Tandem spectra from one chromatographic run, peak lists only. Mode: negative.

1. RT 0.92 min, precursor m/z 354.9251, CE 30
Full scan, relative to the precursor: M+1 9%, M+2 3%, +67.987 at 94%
218.9503,100; 112.9858,28; 218.9227,4; 150.9635,2; 260.7372,2; 143.9476,2; 254.9906,2; 159.0862,2.

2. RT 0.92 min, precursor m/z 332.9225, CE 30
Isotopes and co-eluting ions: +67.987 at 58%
112.9862,100; 81.6460,78; 65.0896,78; 53.3169,78; 106.7823,76; 114.9703,74; 155.5012,73.

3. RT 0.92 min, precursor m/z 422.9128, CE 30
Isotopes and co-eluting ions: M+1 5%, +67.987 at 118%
218.9502,100; 286.9380,19; 112.9863,12; 78.0584,3.

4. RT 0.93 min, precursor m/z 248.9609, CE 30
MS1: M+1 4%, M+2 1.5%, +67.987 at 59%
112.9859,100; 161.2739,3; 85.8291,2.

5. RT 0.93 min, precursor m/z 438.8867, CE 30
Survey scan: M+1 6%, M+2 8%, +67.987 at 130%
218.9502,100; 60.9727,36; 73.3958,36; 153.3234,36; 171.0557,34.

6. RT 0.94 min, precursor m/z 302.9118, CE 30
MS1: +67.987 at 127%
112.9860,100; 97.3512,73; 101.3851,73; 66.6575,69; 63.3474,64; 104.3694,63; 94.1814,61; 95.4490,60.

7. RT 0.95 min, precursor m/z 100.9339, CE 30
100.9339,100; 73.0296,55; 57.0348,23; 59.0141,22.

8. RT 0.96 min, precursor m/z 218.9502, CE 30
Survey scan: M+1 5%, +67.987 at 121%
112.9854,100; 52.1860,49; 127.8983,48; 120.4890,43; 51.1988,41; 148.3892,39.

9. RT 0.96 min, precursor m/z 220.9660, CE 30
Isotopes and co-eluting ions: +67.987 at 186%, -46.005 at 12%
53.6071,100; 136.4196,97; 73.8881,95; 59.8392,88.

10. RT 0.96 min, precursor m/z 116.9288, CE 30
116.9289,100; 73.0298,3; 99.9259,1; 82.9387,1; 70.9642,1.

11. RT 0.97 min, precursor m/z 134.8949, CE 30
134.8952,100; 127.5531,11; 53.2673,10; 43.8458,10.

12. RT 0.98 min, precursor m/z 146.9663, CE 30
61.9885,100; 68.6310,19; 50.0857,18; 74.3832,17; 100.4395,16; 59.0763,16.

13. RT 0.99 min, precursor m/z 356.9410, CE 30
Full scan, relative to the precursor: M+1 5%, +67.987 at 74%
112.9861,100; 73.7700,42; 53.9236,42; 149.2945,42; 105.6753,38; 113.1820,38; 143.9463,38; 71.6940,38; 181.7389,36.

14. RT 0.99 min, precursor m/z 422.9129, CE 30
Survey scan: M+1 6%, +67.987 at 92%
218.9503,100; 286.9384,14; 112.9865,12; 218.9754,8; 51.9922,5; 164.8702,4; 55.9136,4; 198.9286,4.

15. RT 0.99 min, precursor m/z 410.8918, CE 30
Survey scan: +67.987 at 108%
202.3020,100; 98.3671,89; 170.2122,89; 52.1638,88; 217.1248,86; 50.1524,85.

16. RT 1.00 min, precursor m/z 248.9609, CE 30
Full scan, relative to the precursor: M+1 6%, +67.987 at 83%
112.9864,100; 209.6745,66; 89.8070,56; 53.5589,55; 53.5188,55; 97.8714,52; 100.6060,48; 117.4870,47; 50.1036,46; 101.2990,45.

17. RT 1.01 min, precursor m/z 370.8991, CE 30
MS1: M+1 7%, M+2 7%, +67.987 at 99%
218.9511,100; 112.9867,58; 215.2689,40; 96.1991,38; 229.7288,38; 56.3141,38; 318.4311,37; 74.2187,35; 271.6349,34.

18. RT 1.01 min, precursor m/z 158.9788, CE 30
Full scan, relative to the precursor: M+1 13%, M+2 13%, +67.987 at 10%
130.9843,100; 114.9885,54; 53.5106,43; 53.0195,41; 66.1670,40.

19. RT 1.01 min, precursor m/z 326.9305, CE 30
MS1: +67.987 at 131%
190.9553,100; 95.4712,30; 99.0313,30; 218.9482,28; 110.1979,27; 80.6836,27; 105.1949,24; 81.6720,23.

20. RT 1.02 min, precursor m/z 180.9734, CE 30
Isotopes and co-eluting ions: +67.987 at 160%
168.0254,100; 46.2264,94; 124.9684,93; 166.5456,87.

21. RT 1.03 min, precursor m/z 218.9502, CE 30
112.9858,100; 70.0142,52; 95.1288,51; 137.8985,50.

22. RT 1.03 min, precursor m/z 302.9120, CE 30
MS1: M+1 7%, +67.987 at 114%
112.9859,100; 244.4627,63; 244.4944,60; 67.5967,59; 64.1228,58; 230.6858,57; 126.6765,57; 60.8605,54; 107.7628,53; 64.3284,53.

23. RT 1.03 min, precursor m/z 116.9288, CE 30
116.9289,100; 73.0297,2; 99.9263,2; 97.0315,1; 41.9142,1.

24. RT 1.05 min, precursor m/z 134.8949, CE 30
134.8950,100; 116.9819,7.

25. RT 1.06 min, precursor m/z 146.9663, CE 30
61.9885,100; 89.6017,16; 50.4268,14; 114.6291,14; 99.0014,13; 71.2607,13; 124.6686,13; 71.6915,12.

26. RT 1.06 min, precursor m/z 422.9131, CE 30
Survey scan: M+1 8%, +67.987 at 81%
218.9510,100; 216.4002,31; 118.7679,30; 95.8016,30; 120.0502,28; 82.9550,28.

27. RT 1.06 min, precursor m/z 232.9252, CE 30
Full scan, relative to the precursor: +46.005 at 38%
232.9262,100; 56.9884,54; 51.2605,46; 52.1419,45; 52.7094,41; 179.8339,40; 100.4032,40; 69.4515,39.

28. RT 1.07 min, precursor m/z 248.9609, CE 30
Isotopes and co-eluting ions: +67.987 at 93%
112.9860,100; 59.5933,72; 98.9941,70; 94.1113,62.

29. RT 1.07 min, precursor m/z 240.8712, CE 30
240.8722,100; 173.0455,37; 85.6281,29.

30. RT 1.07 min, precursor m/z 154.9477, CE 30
154.9486,100; 111.0199,68; 109.9311,37; 86.9861,32.

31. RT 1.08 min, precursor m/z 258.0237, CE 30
173.0465,100; 177.0542,37; 86.9906,35; 84.9458,35; 148.1671,34; 240.0902,33; 147.8468,33; 111.9607,32; 104.0842,31; 233.1045,31.

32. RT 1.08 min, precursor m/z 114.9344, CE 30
114.9343,100; 93.7141,14; 91.4227,13; 55.4479,12.

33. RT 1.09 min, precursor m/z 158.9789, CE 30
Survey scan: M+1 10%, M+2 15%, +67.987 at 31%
130.9843,100; 61.0014,33; 51.9780,27.

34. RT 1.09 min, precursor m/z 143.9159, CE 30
99.9263,100; 143.9159,24; 77.8326,20; 96.4058,19; 67.5969,17.

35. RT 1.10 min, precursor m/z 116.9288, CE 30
116.9289,100; 99.9260,2; 73.0298,2.

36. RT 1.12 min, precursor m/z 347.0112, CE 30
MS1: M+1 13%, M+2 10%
169.6086,100; 263.3119,94.

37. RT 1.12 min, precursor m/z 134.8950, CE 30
134.8951,100; 53.9239,6.

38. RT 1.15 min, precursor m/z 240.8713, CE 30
240.8721,100; 173.0469,20; 66.9505,18; 64.0752,16.

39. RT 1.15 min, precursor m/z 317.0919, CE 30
317.0908,100; 71.4911,57; 82.7958,50; 51.3211,49; 286.6448,49; 136.3524,46; 94.5843,45; 226.6371,45; 80.1396,45; 167.3553,45.

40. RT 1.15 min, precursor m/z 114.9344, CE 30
114.9345,100; 102.0329,9.

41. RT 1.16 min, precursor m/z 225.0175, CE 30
146.2199,100; 96.9356,100; 52.0550,98.

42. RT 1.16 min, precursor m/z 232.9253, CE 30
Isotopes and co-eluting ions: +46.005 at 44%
232.9250,100; 214.9151,70; 168.0069,44; 220.1756,41.

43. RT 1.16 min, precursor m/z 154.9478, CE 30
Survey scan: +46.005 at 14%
154.9486,100; 111.0211,50; 84.7305,37; 44.6173,35; 72.4777,33; 104.7395,30; 58.2761,29.

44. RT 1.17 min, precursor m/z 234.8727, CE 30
234.8717,100; 148.0934,18; 125.8910,17; 56.9690,17; 57.0347,16; 183.0948,16; 57.0381,16; 108.1226,16; 85.0312,15; 83.9592,15.

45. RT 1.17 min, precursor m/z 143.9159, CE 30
99.9264,100; 143.9162,45; 90.0613,25.

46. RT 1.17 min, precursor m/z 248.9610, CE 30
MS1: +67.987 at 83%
162.5874,100; 60.2731,99; 149.1345,96; 239.3494,96; 60.9217,95.

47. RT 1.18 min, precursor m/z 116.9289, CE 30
116.9289,100; 73.0297,2; 99.9260,2.

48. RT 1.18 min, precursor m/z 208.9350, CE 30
50.1899,100; 195.9170,84; 97.3852,73; 96.4058,65.

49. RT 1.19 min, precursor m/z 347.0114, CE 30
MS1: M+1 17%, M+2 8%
179.0210,100; 255.4447,95; 64.4110,95; 63.2477,93; 337.1139,89; 70.2390,86; 77.7001,80.

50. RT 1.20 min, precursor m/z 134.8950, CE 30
134.8952,100; 92.9590,6; 92.0249,6; 87.0593,5.

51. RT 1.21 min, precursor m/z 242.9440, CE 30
174.9553,100; 91.0005,94; 58.9712,86.

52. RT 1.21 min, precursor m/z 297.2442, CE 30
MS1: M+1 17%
297.2451,100; 268.7342,29.

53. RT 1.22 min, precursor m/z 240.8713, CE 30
240.8710,100; 173.0463,18; 176.9034,13; 202.8942,13; 50.9118,12; 126.1695,11.

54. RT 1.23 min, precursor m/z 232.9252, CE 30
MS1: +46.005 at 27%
232.9259,100; 214.9137,61; 176.8128,37; 192.3827,37; 116.5975,37; 59.1587,33; 118.2979,31; 165.3501,30; 215.6154,30.

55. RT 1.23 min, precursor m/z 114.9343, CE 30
114.9343,100; 71.0146,8; 52.5371,8; 59.2291,8; 47.6925,8.

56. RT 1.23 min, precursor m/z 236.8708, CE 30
236.8717,100; 63.8760,33; 99.6658,31; 60.5261,29; 127.2865,29; 79.1702,28.

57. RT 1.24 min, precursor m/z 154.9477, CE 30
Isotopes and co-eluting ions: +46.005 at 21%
154.9471,100; 109.4093,21; 43.0968,20.

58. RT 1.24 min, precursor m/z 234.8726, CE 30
234.8732,100; 118.2210,27; 60.4211,25; 131.3118,25; 215.9158,24; 87.1131,22.

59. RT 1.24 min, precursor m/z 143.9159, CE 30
99.9261,100; 143.9166,36; 109.0406,13.

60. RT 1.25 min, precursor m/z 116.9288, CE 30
116.9289,100; 99.9261,2; 73.0297,2.

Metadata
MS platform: Thermo Orbitrap Exploris 120
Treatment: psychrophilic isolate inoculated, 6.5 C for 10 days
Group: psychrophile
Method: negative ion mode
Strain: isolate D73
Material: sterilized milk culture
Sample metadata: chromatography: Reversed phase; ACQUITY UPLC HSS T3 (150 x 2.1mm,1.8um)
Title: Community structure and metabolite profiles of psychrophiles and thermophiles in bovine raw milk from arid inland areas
